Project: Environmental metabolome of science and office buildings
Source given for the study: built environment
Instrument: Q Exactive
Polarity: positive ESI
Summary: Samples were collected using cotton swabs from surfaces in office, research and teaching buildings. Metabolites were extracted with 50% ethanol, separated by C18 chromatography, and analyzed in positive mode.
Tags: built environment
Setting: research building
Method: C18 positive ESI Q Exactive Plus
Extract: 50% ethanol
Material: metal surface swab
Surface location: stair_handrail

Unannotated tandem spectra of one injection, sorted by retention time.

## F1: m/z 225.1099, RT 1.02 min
m/z (Th)	relative abundance
81.0698	5
95.0490	9
95.0855	7
99.0439	10
107.0853	6
109.0647	7
111.0802	8
119.0855	6
123.0803	8
149.0958	8
161.9690	8
165.0542	6
165.0909	7
179.0698	6
184.9693	14
207.0987	10
207.1376	13
225.1090	100

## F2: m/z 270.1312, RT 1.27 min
m/z (Th)	relative abundance
57.0700	3
69.0697	3
81.0697	5
87.0439	3
89.0594	6
91.0542	6
95.0854	5
99.0438	4
102.0548	3
123.0797	3
125.0597	5
228.2324	4
229.0090	3
229.0338	3
246.0418	5
247.0484	5
252.1235	3
270.1302	100

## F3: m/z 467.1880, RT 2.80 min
m/z (Th)	relative abundance
86.0963	1
287.1247	1
449.1776	3
450.1809	1
467.1877	100

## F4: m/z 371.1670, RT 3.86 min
m/z (Th)	relative abundance
59.0494	3
71.0491	2
81.0699	3
83.0855	4
86.0963	3
89.0596	4
95.0854	4
111.0803	4
113.0596	2
125.0959	2
128.0704	3
155.1428	5
175.0966	3
213.1113	3
219.0650	3
250.1800	3
268.1905	3
371.1672	100

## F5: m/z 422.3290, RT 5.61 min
m/z (Th)	relative abundance
324.3618	100
325.3651	15
342.3721	2

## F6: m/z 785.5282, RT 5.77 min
m/z (Th)	relative abundance
268.2630	100
269.2663	11
371.3260	12

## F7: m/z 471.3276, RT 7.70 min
m/z (Th)	relative abundance
57.0701	1
67.0542	1
69.0699	1
71.0855	1
81.0698	2
83.0853	1
85.1011	1
89.0596	1
95.0853	2
97.1011	1
107.0852	1
109.1011	1
111.0438	1
115.0388	1
121.1008	1
128.0705	1
315.1572	1
471.3283	100

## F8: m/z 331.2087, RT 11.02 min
m/z (Th)	relative abundance
57.0701	1
91.0542	1
113.0589	1
124.0864	1
149.0591	2
207.1233	2
238.8936	1
240.2682	1
331.2085	100

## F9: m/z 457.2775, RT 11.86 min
m/z (Th)	relative abundance
54.0593	3
89.0590	2
90.9764	3
457.2761	100

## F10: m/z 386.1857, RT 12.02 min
m/z (Th)	relative abundance
358.1906	100
359.1938	15
386.1838	9

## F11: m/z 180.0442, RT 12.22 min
m/z (Th)	relative abundance
56.9650	84
57.9349	3
72.9370	8
97.9912	42
98.9609	7
111.9681	17
113.9635	33
116.0017	24
116.9717	100
129.9788	9
131.9741	18
139.0177	11
139.9643	5
139.9877	77
148.9616	5
152.9946	4
154.9900	11
157.9735	8
